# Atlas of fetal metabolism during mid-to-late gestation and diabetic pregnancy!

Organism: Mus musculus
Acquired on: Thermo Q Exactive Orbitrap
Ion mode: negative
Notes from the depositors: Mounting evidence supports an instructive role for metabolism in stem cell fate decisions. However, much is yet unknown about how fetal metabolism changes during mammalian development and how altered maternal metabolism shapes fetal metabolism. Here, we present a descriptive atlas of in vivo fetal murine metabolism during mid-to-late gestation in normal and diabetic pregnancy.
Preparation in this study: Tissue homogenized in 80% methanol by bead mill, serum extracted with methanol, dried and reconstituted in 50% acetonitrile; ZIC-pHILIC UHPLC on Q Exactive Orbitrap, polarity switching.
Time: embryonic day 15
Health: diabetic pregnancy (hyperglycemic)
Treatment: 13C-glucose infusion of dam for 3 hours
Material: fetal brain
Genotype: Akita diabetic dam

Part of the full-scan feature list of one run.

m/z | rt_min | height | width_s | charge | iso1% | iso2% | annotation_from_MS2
395.0620 | 9.21 | 9.2e5 | 28 | 1 | 15 | 4 |
290.0354 | 9.21 | 8.7e5 | 16 | - | - | - |
387.0085 | 9.21 | 8.2e5 | 16 | - | - | - |
291.0388 | 9.21 | 8.2e5 | 19 | - | - | - |
292.0421 | 9.21 | 7.2e5 | 19 | - | - | - |
189.0503 | 9.21 | 6.7e5 | 19 | 1 | 14 | - |
171.9993 | 9.21 | 5.8e5 | 16 | - | - | - |
293.0454 | 9.21 | 5.2e5 | 19 | - | - | - |
388.0118 | 9.21 | 4.5e5 | 16 | - | - | - |
389.0152 | 9.21 | 4.4e5 | 16 | - | - | - |
390.0186 | 9.21 | 4.3e5 | 16 | - | - | - |
266.9667 | 9.21 | 4.0e5 | 12 | - | - | - |
132.9971 | 9.27 | 4.0e5 | 12 | - | - | - |
135.0282 | 9.32 | 1.1e7 | 41 | 1 | 4 | 1 |
207.0134 | 9.32 | 8.2e6 | 28 | 1 | 6 | 1 |
314.0177 | 9.32 | 5.3e6 | 25 | 1 | 8 | 5 |
377.0113 | 9.32 | 5.1e5 | 16 | 1 | 21 | 21 |
304.9904 | 9.32 | 3.4e5 | 22 | - | - | - |
411.9941 | 9.32 | 3.0e5 | 16 | - | - | - |
423.0208 | 9.37 | 4.7e5 | 13 | 1 | 13 | - |
415.0351 | 9.37 | 3.6e5 | 16 | 1 | 16 | - |
404.0125 | 9.42 | 3.9e6 | 16 | 1 | 12 | 4 |
565.0454 | 9.42 | 2.9e6 | 19 | 1 | 52 | - |
94.9791 | 9.42 | 1.7e6 | 128 | - | - | - |
568.0555 | 9.42 | 1.3e6 | 19 | 1 | 53 | - |
567.0520 | 9.42 | 1.2e6 | 19 | - | - | - |
571.0655 | 9.42 | 8.5e5 | 19 | 1 | 16 | 9 |
570.0621 | 9.42 | 4.2e5 | 19 | - | - | - |
195.9908 | 9.48 | 8.3e6 | 19 | 1 | 4 | 4 |
124.0058 | 9.48 | 2.1e6 | 19 | 1 | 2 | 4 |
152.0008 | 9.48 | 1.3e6 | 19 | 1 | 3 | 4 |
241.0108 | 9.53 | 6.8e5 | 19 | 1 | 7 | - |
505.9863 | 9.58 | 1.4e7 | 23 | 1 | 14 | 5 |
527.9553 | 9.58 | 3.9e6 | 23 | 1 | 27 | 15 |
402.9934 | 9.58 | 2.9e6 | 16 | 1 | 13 | 5 |
263.4745 | 9.58 | 2.6e6 | 23 | 2 | 25 | - |
426.0208 | 9.58 | 1.4e6 | 23 | 1 | 13 | 4 |
362.0496 | 9.58 | 4.6e5 | 19 | 1 | 12 | 5 |
516.9707 | 9.58 | 3.8e5 | 16 | 2 | 44 | - |
241.0585 | 9.64 | 1.6e6 | 29 | 1 | 6 | - |
259.0216 | 9.69 | 5.1e6 | 19 | 1 | 25 | 20 |
262.0316 | 9.69 | 1.1e6 | 19 | - | - | - |
265.0417 | 9.69 | 1.0e6 | 19 | - | - | - |
356.9982 | 9.69 | 4.3e5 | 19 | 1 | 25 | 20 |
263.0349 | 9.69 | 4.0e5 | 19 | - | - | - |
563.1109 | 9.80 | 5.1e5 | 16 | 1 | 35 | 28 |
500.0809 | 9.80 | 3.4e5 | 13 | 1 | 21 | - |
166.0529 | 9.85 | 9.0e5 | 23 | - | - | - |
303.0823 | 9.91 | 1.6e7 | 23 | 1 | 13 | 3 |
401.0589 | 9.91 | 4.3e6 | 19 | 1 | 13 | 4 |
285.0719 | 9.91 | 2.3e6 | 23 | 1 | 12 | 3 |
607.1719 | 9.91 | 1.5e6 | 16 | 1 | 29 | 12 | C22H31N4O16-
151.0366 | 9.91 | 1.3e6 | 19 | 2 | 12 | - |
489.0744 | 9.91 | 4.8e5 | 16 | 1 | 28 | 20 |
130.0313 | 9.91 | 4.4e5 | 16 | - | - | - |
325.0640 | 9.91 | 3.4e5 | 16 | 1 | 12 | - |
184.9841 | 9.91 | 3.1e5 | 29 | 1 | 15 | 10 |
402.0094 | 9.96 | 5.3e5 | 19 | 1 | 8 | - |
146.0443 | 10.01 | 4.3e5 | 20 | 1 | 8 | - |
190.0343 | 10.01 | 4.0e5 | 20 | 1 | 7 | - |
289.0668 | 10.12 | 5.9e5 | 19 | 1 | 13 | - |
236.0224 | 10.12 | 4.8e5 | 16 | 1 | 11 | - |
709.1175 | 10.12 | 3.1e5 | 23 | 1 | 27 | 13 |
611.1423 | 10.17 | 1.1e7 | 19 | 1 | 28 | 10 |
305.0677 | 10.17 | 3.0e6 | 19 | 2 | 26 | - |
88.9865 | 10.17 | 8.1e5 | 10 | 1 | 3 | - |
633.1249 | 10.17 | 6.0e5 | 19 | 1 | 23 | 10 |
535.0822 | 10.23 | 3.8e5 | 23 | 2 | 41 | - |
88.9865 | 10.28 | 1.4e6 | 13 | 1 | 2 | - |
96.9586 | 10.34 | 2.4e6 | 10 | - | - | - |
261.0719 | 10.34 | 7.8e5 | 13 | 1 | 12 | 3 |
194.9261 | 10.45 | 3.8e6 | 17 | - | - | - |
174.9360 | 10.45 | 6.8e5 | 17 | - | - | - |
270.9245 | 10.45 | 6.6e5 | 14 | - | - | - |
216.9082 | 10.45 | 3.5e5 | 14 | - | - | - |
98.9543 | 10.45 | 3.4e5 | 17 | - | - | - |
196.9219 | 10.45 | 3.2e5 | 17 | - | - | - |
166.0529 | 10.63 | 9.2e5 | 40 | - | - | - |
442.0153 | 10.63 | 8.4e5 | 21 | 1 | 13 | 5 |
482.9593 | 10.69 | 2.7e6 | 21 | 1 | 13 | 6 |
173.0077 | 10.69 | 1.4e6 | 17 | - | - | - |
504.9277 | 10.69 | 7.7e5 | 24 | 1 | 26 | 14 |
175.0145 | 10.69 | 7.0e5 | 17 | - | - | - |
174.0111 | 10.69 | 6.6e5 | 17 | - | - | - |
251.9607 | 10.69 | 5.5e5 | 24 | 2 | 22 | - |
129.0177 | 10.69 | 4.8e5 | 21 | - | - | - |
191.0184 | 10.74 | 1.8e7 | 31 | - | - | - |
193.0250 | 10.74 | 9.2e6 | 31 | - | - | - |
192.0217 | 10.74 | 8.3e6 | 31 | - | - | - |
194.0283 | 10.74 | 3.8e6 | 27 | - | - | - |
195.0318 | 10.74 | 1.6e6 | 27 | - | - | - |
111.0072 | 10.74 | 5.4e5 | 27 | - | - | - |
196.0353 | 10.74 | 4.0e5 | 27 | 1 | 11 | - |
338.9874 | 10.91 | 5.3e5 | 27 | 1 | 26 | 21 | C6H13O12P2-
481.9753 | 10.97 | 5.5e5 | 24 | 1 | 11 | 3 |
304.0776 | 11.08 | 5.0e5 | 17 | 1 | 12 | - |
182.9627 | 11.19 | 1.0e7 | 21 | - | - | - |
579.0249 | 11.54 | 4.1e5 | 17 | 1 | 29 | 19 |
182.9627 | 11.60 | 1.0e7 | 14 | - | - | - |
94.9791 | 11.60 | 1.6e6 | 17 | - | - | - |
521.9813 | 11.65 | 3.1e5 | 28 | 1 | 14 | 6 |
94.9791 | 11.83 | 1.7e6 | 39 | - | - | - |
194.9046 | 11.95 | 2.5e6 | 46 | - | - | - |
272.8824 | 11.95 | 3.7e5 | 49 | - | - | - |
116.9271 | 12.00 | 2.7e6 | 46 | - | - | - |
195.9045 | 12.00 | 3.9e5 | 46 | 1 | 8 | 3 |
166.0529 | 12.12 | 1.1e6 | 106 | - | - | - |
172.9566 | 12.24 | 8.5e5 | 70 | - | - | - |
319.0623 | 12.30 | 3.3e5 | 14 | - | - | - |
145.0967 | 12.35 | 2.3e6 | 23 | 1 | 5 | - |
159.5260 | 12.46 | 4.3e6 | 10 | 2 | 15 | - |
191.0183 | 12.46 | 1.5e6 | 36 | - | - | - |
342.0428 | 12.46 | 1.4e6 | 33 | - | - | - |
193.0251 | 12.46 | 6.6e5 | 30 | - | - | - |
192.0217 | 12.46 | 6.4e5 | 30 | - | - | - |
320.1232 | 12.46 | 4.1e5 | 23 | - | - | - |
320.0029 | 12.46 | 3.5e5 | 23 | - | - | - |
320.2141 | 12.46 | 3.1e5 | 16 | 1 | 11 | - |
424.0345 | 12.46 | 2.9e5 | 23 | 1 | 16 | - |
320.0611 | 12.51 | 6.2e7 | 20 | 1 | 12 | 3 |
302.0507 | 12.51 | 1.2e7 | 20 | 1 | 13 | 3 |
182.9627 | 12.51 | 1.2e7 | 129 | - | - | - |
641.1295 | 12.51 | 2.5e6 | 16 | 1 | 26 | 11 |
240.0503 | 12.51 | 1.3e6 | 20 | 1 | 12 | 2 |
663.1124 | 12.51 | 1.0e6 | 20 | 1 | 25 | 10 |
216.0500 | 12.51 | 8.4e5 | 20 | 1 | 8 | - |
419.9861 | 12.51 | 7.4e5 | 20 | 1 | 21 | 5 |
128.5258 | 12.51 | 4.8e5 | 16 | - | - | - |
146.0442 | 12.51 | 3.6e5 | 20 | 1 | 6 | - |
111.0071 | 12.51 | 3.4e5 | 20 | 1 | 13 | - |
324.0744 | 12.51 | 3.1e5 | 23 | - | - | - |
110.0231 | 12.51 | 3.0e5 | 23 | 1 | 8 | - |
418.0380 | 12.51 | 3.0e5 | 23 | 1 | 12 | - |
194.9045 | 12.85 | 1.3e6 | 44 | - | - | - |
94.9791 | 12.90 | 1.6e6 | 43 | - | - | - |
173.1030 | 13.01 | 3.5e6 | 27 | 1 | 7 | - |
195.0850 | 13.01 | 4.8e5 | 27 | 1 | 7 | - |
94.9791 | 13.07 | 1.7e6 | 41 | - | - | - |
172.9566 | 13.07 | 1.3e6 | 214 | - | - | - |
187.1187 | 13.58 | 5.3e5 | 27 | 1 | 6 | - |
94.9791 | 13.69 | 1.7e6 | 59 | - | - | - |
238.8907 | 13.86 | 7.6e5 | 28 | - | - | - |
318.8568 | 14.27 | 5.3e5 | 25 | - | - | - |
94.9915 | 14.51 | 3.3e5 | 32 | - | - | - |
166.0529 | 14.56 | 1.0e6 | 403 | - | - | - |
94.9915 | 15.27 | 4.3e5 | 43 | - | - | - |
94.9791 | 15.73 | 1.6e6 | 49 | - | - | - |
94.9791 | 16.07 | 1.6e6 | 93 | - | - | - |
94.9915 | 17.11 | 6.1e5 | 55 | - | - | - |
94.9915 | 17.86 | 6.1e5 | 86 | - | - | - |
400.8664 | 18.20 | 2.0e6 | 31 | 1 | 6 | 2 |
347.8845 | 18.20 | 8.4e5 | 31 | 1 | 5 | - |
367.8806 | 18.20 | 8.0e5 | 31 | 1 | 6 | - |
612.7941 | 18.20 | 5.9e5 | 24 | 1 | 10 | - |
440.8587 | 18.20 | 4.7e5 | 34 | 1 | 6 | - |
824.7226 | 18.20 | 4.1e5 | 24 | 1 | 11 | 6 |
506.8299 | 18.20 | 4.1e5 | 31 | 1 | 6 | - |
140.9765 | 18.26 | 3.0e6 | 17 | 1 | 1 | 1 |
718.7583 | 18.26 | 3.1e5 | 24 | - | - | - |
100.9840 | 18.31 | 1.4e7 | 14 | 1 | 1 | 1 |
122.9660 | 18.31 | 1.0e7 | 24 | 1 | 1 | 1 |
188.9379 | 18.31 | 6.1e6 | 24 | 1 | 2 | 1 |
166.9559 | 18.31 | 3.8e6 | 24 | 1 | 2 | 2 |
228.9307 | 18.31 | 3.6e6 | 28 | 1 | 2 | 1 |
184.9664 | 18.31 | 3.6e6 | 24 | 1 | 2 | 2 |
206.9486 | 18.31 | 2.0e6 | 24 | 1 | 3 | 2 |
162.9586 | 18.31 | 1.8e6 | 24 | - | - | - |
294.9025 | 18.31 | 1.7e6 | 31 | 1 | 4 | 2 |
334.8949 | 18.31 | 1.3e6 | 34 | 1 | 4 | 2 |
312.9131 | 18.31 | 5.4e5 | 31 | 1 | 3 | - |
171.9589 | 18.31 | 4.1e5 | 24 | - | - | - |
272.9208 | 18.31 | 4.0e5 | 21 | - | - | - |
144.9739 | 18.37 | 2.8e6 | 34 | 1 | 2 | 1 |
80.0102 | 18.37 | 3.5e5 | 31 | - | - | - |
416.8404 | 18.49 | 6.1e5 | 14 | - | - | - |
310.8765 | 18.49 | 5.7e5 | 17 | - | - | - |
350.8688 | 18.49 | 4.1e5 | 14 | - | - | - |
100.9841 | 18.55 | 1.3e7 | 21 | - | - | - |
244.9048 | 18.55 | 9.0e5 | 21 | - | - | - |
432.8140 | 18.55 | 3.1e5 | 14 | - | - | - |
204.9120 | 18.61 | 2.4e6 | 24 | 1 | 2 | 7 |
94.9791 | 18.61 | 1.6e6 | 134 | - | - | - |
139.9739 | 18.61 | 7.7e5 | 10 | - | - | - |
326.8503 | 18.61 | 4.0e5 | 17 | - | - | - |
116.9580 | 18.66 | 2.1e7 | 14 | - | - | - |
72.9682 | 18.66 | 3.6e6 | 14 | - | - | - |
200.9405 | 18.66 | 1.1e6 | 38 | 1 | 2 | 7 |
260.8788 | 18.66 | 7.4e5 | 38 | 1 | 3 | - |
138.9399 | 18.72 | 4.6e6 | 31 | - | - | - |
154.9139 | 18.72 | 3.4e6 | 10 | - | - | - |
182.9300 | 18.72 | 2.7e6 | 38 | 1 | 3 | 7 |
156.9505 | 18.72 | 7.2e5 | 38 | - | - | - |
118.9561 | 18.78 | 2.1e6 | 17 | 1 | 1 | - |
342.8240 | 18.78 | 3.8e5 | 34 | - | - | - |
140.9380 | 18.78 | 3.1e5 | 38 | - | - | - |
116.9441 | 18.78 | 3.0e5 | 41 | - | - | - |
116.9716 | 18.83 | 4.0e5 | 34 | - | - | - |
282.8866 | 18.83 | 3.5e5 | 31 | - | - | - |
220.8860 | 18.89 | 4.8e6 | 31 | 1 | 2 | 14 |
139.9739 | 18.89 | 2.6e6 | 34 | - | - | - |
